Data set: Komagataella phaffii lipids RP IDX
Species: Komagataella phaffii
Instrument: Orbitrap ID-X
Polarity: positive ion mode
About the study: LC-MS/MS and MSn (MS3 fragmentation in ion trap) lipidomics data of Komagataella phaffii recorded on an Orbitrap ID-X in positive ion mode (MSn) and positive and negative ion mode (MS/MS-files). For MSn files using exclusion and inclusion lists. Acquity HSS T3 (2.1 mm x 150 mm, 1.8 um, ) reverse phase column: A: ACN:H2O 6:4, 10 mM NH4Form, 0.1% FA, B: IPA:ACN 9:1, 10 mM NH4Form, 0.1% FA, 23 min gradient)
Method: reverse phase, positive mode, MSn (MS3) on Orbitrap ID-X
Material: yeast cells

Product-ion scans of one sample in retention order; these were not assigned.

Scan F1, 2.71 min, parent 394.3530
strong (>30%): 377.3701 195.1201
medium (5-30%): 71.0630 89.0591 133.0560 85.0960
weak (<5%): 378.0220 177.1020

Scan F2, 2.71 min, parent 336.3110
strong (>30%): 319.0450 151.0600
medium (5-30%): 301.2730
weak (<5%): 319.8620

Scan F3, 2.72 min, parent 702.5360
strong (>30%): 89.0620 177.0610 685.5860 184.0780 384.7670 85.0890 117.0990 503.1530 355.1900 221.1630
medium (5-30%): 87.0920 420.7190 270.8300 299.2190

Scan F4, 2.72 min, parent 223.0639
strong (>30%): 72.9721 89.0250 164.9681 209.0510
medium (5-30%): 133.0481 204.9891 148.9550 181.0200 95.0580 82.9950 116.9250 127.0370 109.0210 69.0991

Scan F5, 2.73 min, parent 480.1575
strong (>30%): 223.0381 297.0700 298.9750 281.0840 355.0771
medium (5-30%): 371.0870 149.0511 225.0491 285.0060
weak (<5%): 167.0291 72.9680 445.1490

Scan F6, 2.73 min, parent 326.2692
strong (>30%): 183.0860
medium (5-30%): 121.0630 70.9690 285.2030 89.0470 165.0060 85.0430 291.0410 94.9200
weak (<5%): 283.2740 280.1110 91.1000 270.2740

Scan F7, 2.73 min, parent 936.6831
strong (>30%): 133.0920 917.0570 861.2650 720.8981 175.0590 225.0450 221.2700
medium (5-30%): 580.7420 285.0920 111.0000

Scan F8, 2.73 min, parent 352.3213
strong (>30%): 165.0840 227.0810 121.0711
medium (5-30%): 88.9811 71.0720 147.0260 116.0270 254.2440 238.1070 192.0981 85.0460 165.8530 129.0900 133.1390

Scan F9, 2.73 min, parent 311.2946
strong (>30%): 183.0610
medium (5-30%): 258.3160 165.0701 219.2520 107.8461 137.1080
weak (<5%): 236.0901 94.8820 135.0971 269.2860 253.0360 195.0870

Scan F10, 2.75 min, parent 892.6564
strong (>30%): 133.0450 177.1400
medium (5-30%): 875.8940 875.5420 329.2600 307.1420 637.4050 722.6161 174.9180 285.1380 221.2710 615.0040 175.2231 184.1001

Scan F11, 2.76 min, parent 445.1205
strong (>30%): 359.0530 340.9900 428.8990
medium (5-30%): 72.9510 429.3240 341.3791 148.9731 91.0251 358.2241 325.2450 167.0270 427.2371 355.2310 84.9780

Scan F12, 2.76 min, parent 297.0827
strong (>30%): 281.0960
medium (5-30%): 283.0620 225.0801 264.9420 282.0830
weak (<5%): 73.0410 91.0561

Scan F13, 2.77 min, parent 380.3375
strong (>30%): 195.1510 363.2380 89.0301
medium (5-30%): 132.9980 251.1431 212.0461 177.1450 107.1121 153.0030 363.9750
weak (<5%): 201.0820 320.0400 159.0690 84.9410

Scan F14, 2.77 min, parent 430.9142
strong (>30%): 226.9310 158.8381 91.0180
medium (5-30%): 233.1110 294.7450 295.1521 177.1420 239.2150 291.1190 370.8840 273.1960 233.7611 132.9930 272.2270

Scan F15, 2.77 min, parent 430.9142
strong (>30%): 342.9920
medium (5-30%): 362.8700 342.0240 413.4731 341.0511 226.9720 413.1670 429.1390 384.8740 360.9880
weak (<5%): 415.0580 301.0321 384.4700 422.3700

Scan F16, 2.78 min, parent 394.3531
strong (>30%): 377.3080 195.1720
medium (5-30%): 71.0040 89.0510 133.0580 85.0930 177.0560
weak (<5%): 377.9490

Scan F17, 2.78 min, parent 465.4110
strong (>30%): 89.0640 71.0220 133.0741
weak (<5%): 177.0760 69.0350

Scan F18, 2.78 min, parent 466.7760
strong (>30%): 89.0070 133.0680 70.9960
medium (5-30%): 85.1080 90.0171 72.0320 86.1210 69.0890 134.0701
weak (<5%): 72.9740 177.1311

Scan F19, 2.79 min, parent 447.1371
strong (>30%): 72.9681 342.9691
medium (5-30%): 326.1400 73.9880 343.3660 208.9010 149.0570 147.8760 326.9540 146.9200 341.0800 341.7160 282.1400 150.8780

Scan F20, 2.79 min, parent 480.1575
strong (>30%): 223.0870 297.0840 298.9880 355.1130
medium (5-30%): 281.1021 371.0681 148.9950 166.9660 225.0251 429.1060
weak (<5%): 284.9450 445.0680 339.2560 463.3190

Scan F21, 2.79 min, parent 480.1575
strong (>30%): 463.3391 339.2780
medium (5-30%): 471.4131 445.1220 462.4830 471.8310 421.3760 371.1301
weak (<5%): 464.2500 462.0870 283.2260

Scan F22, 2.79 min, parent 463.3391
strong (>30%): 281.0530 223.0851
medium (5-30%): 225.0190 207.1300 73.0070 299.2010 149.0420 298.8870 266.9580 284.9720 209.0310
weak (<5%): 265.0790 89.0331

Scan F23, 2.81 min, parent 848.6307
strong (>30%): 831.7820 133.0710 177.0971 184.1870 329.3220
medium (5-30%): 265.0900 309.0351 285.3450 776.7140 832.7241 787.1410 643.8920 339.2390 111.1310

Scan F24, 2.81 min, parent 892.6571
strong (>30%): 133.1310 875.6160 177.0850 329.2920
medium (5-30%): 502.4100 285.2850 283.0670 484.4940 269.2780 424.0261 679.5020 443.2500 696.4710 584.4960

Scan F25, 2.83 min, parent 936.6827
strong (>30%): 919.6860 177.1880 133.0840
medium (5-30%): 170.1430 221.1830 175.0110 147.0550 920.7810 158.8080 131.1310 196.9990

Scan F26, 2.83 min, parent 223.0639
strong (>30%): 165.0150 72.9990 116.9250 149.0900 177.1621 94.9320 88.8790 123.0920 132.9180 107.0320 181.1790
medium (5-30%): 182.0770 84.8810

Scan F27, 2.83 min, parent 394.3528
strong (>30%): 377.3850 195.1570 89.0540
medium (5-30%): 133.0981 71.0741 85.0721 177.0860
weak (<5%): 151.0630 194.8241 378.0410

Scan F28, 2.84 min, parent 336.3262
strong (>30%): 151.0670
medium (5-30%): 301.2150 89.0850 95.1030 81.0081 133.0530 121.0460 71.1030 319.0970 93.0921 146.9760 68.9650
weak (<5%): 108.9890 67.0431

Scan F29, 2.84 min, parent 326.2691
strong (>30%): 183.0961 197.0980
medium (5-30%): 71.0370 164.9420 121.0040 85.0910 88.9850 280.0911 291.2730 309.2170 114.0951 273.2830 152.9720 227.2010

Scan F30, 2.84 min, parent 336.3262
strong (>30%): 319.3210
medium (5-30%): 301.3600 151.0231

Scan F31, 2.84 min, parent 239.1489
strong (>30%): 89.0530 133.0481
medium (5-30%): 69.0911 177.0330 118.9570 90.9210 151.0660 95.0410
weak (<5%): 70.9850 180.7910 163.1050 72.8810 175.2240

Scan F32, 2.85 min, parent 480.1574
strong (>30%): 223.0341 298.9610 297.0790 355.0920 339.3090
medium (5-30%): 371.0641 280.9670 149.0331 298.3130 225.1950 166.8930 429.1430
weak (<5%): 359.0930 463.4411

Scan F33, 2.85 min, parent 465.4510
strong (>30%): 89.0510 133.1060 71.0960
medium (5-30%): 85.0900 177.1550
weak (<5%): 69.0210 73.0650

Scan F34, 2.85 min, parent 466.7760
strong (>30%): 89.1151 71.0710 133.1030
medium (5-30%): 85.0711 90.1140 72.0500 86.1031 134.0921 69.0720

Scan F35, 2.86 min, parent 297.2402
strong (>30%): 281.0681
medium (5-30%): 158.9730 283.1000 223.0861 97.1320 115.1561 181.0620 225.0620 149.1230 195.0770 167.1920 208.9320 284.2720
weak (<5%): 251.0790

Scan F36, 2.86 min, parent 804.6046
strong (>30%): 133.1251 89.0500 787.6770
medium (5-30%): 177.1130 329.2690 131.1240 242.9551 265.1711 117.0410 591.2180 353.1600 141.1080 221.2080
weak (<5%): 309.2500

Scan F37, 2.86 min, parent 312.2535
strong (>30%): 183.0620 165.9681 257.0050 184.0580 148.9110 199.0650 133.0820
medium (5-30%): 254.2690 124.8970 113.0620 252.9130 82.9950 141.0210

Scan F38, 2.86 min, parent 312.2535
strong (>30%): 183.0740 295.2700 244.8910 266.7700 253.2570 184.1781
medium (5-30%): 271.1500 296.0650 240.0591 268.1851 231.9570 245.2060 281.1870 158.9270

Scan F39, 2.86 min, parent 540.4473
strong (>30%): 89.0730 133.0880 327.0660 523.6680
medium (5-30%): 418.8920 283.0360 505.1171 323.0030 176.9760 335.9600 315.3340 401.3400 86.9800 394.8630

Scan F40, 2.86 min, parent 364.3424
strong (>30%): 72.9450 151.1530 88.9930 177.0610 105.0790
medium (5-30%): 251.8560 155.1250 178.8750 275.1360 306.1480 181.0220

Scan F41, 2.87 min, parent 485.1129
strong (>30%): 468.3340 467.3720 89.0190 284.1581 133.0651 285.1641
medium (5-30%): 134.0360 286.3361 135.0990 91.0561 178.0430 71.0200 467.7210 272.1920

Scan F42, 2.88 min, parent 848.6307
strong (>30%): 831.7341 132.9861 176.9620 219.0390
medium (5-30%): 221.0591 309.0380 285.2161 265.0460 371.0791 183.9741 131.0420 831.3101 327.0590 441.3200

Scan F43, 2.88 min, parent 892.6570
strong (>30%): 133.0611 875.6260
medium (5-30%): 147.1231 681.8260 176.9620 178.1360 620.8850 104.9250 847.3230 113.0390

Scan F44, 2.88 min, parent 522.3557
strong (>30%): 184.0520 104.1251
medium (5-30%): 504.3511
weak (<5%): 359.0201 444.9861

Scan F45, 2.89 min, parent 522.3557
strong (>30%): 504.3640
medium (5-30%): 184.0160 513.3820
weak (<5%): 330.8231 505.1910

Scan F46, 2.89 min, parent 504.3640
strong (>30%): 86.0630 445.2501
medium (5-30%): 162.9761 125.0820 401.1640 166.1001 98.9231 180.9751 121.1290 145.0900 70.9511
weak (<5%): 445.9390 137.0650 151.0500

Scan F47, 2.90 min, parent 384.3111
strong (>30%): 227.1500
medium (5-30%): 254.9210 121.1581 88.9660 164.9520 208.9820 349.2510
weak (<5%): 138.9320 132.9330 71.0380

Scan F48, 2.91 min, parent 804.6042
strong (>30%): 787.7100 133.1410 89.0340 177.0790
medium (5-30%): 329.3200 285.2170 221.2270 283.0331 591.4611 161.1681 241.2270 97.1230 787.1370 478.6991

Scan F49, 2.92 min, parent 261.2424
strong (>30%): 107.0650 89.0461 85.0800 149.1131 57.0630 70.9770
medium (5-30%): 226.1390 135.8670 142.0121 200.9070 179.0620 172.9170 225.2650 155.0640

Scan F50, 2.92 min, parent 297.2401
strong (>30%): 281.0970
medium (5-30%): 282.9761 93.0411 164.8740 90.9910 195.1570 233.2920 294.0340 247.1030 210.8410 121.0070 88.0381 197.0800 102.9590

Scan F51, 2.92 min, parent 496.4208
strong (>30%): 283.2271 89.0630 479.3820 133.0560 184.0101 104.0210 451.2921
medium (5-30%): 177.1731 292.7521 452.2780 339.1520 284.3480 195.1501 315.2720

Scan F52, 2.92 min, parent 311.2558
strong (>30%): 183.0790
medium (5-30%): 113.1511 121.0550 239.1030 181.9160 72.9011 276.1320 89.0090 130.0810 195.2280 277.2790 146.9210 164.9810 280.2790

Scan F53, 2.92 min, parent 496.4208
strong (>30%): 479.3590 451.4090 283.1300 478.3970
medium (5-30%): 465.3800 183.9841 479.9661 301.3260
weak (<5%): 450.4820 257.0610 375.2961 177.0840 452.1161

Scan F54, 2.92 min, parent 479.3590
strong (>30%): 89.0300
medium (5-30%): 105.0810 133.1060 85.0150 419.2870 350.9641 176.8720 318.9500 87.0410 68.9701
weak (<5%): 101.1200

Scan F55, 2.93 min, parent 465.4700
strong (>30%): 89.0591 133.1351
medium (5-30%): 85.1111
weak (<5%): 177.0491 73.0140 87.0770

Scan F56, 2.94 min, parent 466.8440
strong (>30%): 133.0520 70.9731 90.1020 85.0960 134.0910
medium (5-30%): 72.0600 177.1380 72.9850 117.0230 87.0490 239.1340 91.1290
weak (<5%): 68.9440 178.0390

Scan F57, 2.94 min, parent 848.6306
strong (>30%): 133.0850 831.6620
medium (5-30%): 329.2240 177.0230 285.2350 832.1531 830.9960 787.6030 727.4450 441.0680 161.0730 655.5280 847.0160 329.8081

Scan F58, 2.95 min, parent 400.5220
strong (>30%): 160.0160

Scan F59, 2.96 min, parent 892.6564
strong (>30%): 133.0121 596.1671 373.3200 875.6841
medium (5-30%): 354.7711 481.8510 491.4710 462.8030 177.0820 329.8460 184.1360 125.0930 760.5150 400.6920

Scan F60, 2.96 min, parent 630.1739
strong (>30%): 355.2120 223.0980 299.1030 354.8420
medium (5-30%): 370.8470 311.7591 355.9170 342.7300 281.0260 429.4040 476.5430 429.0120 318.3690 595.5250
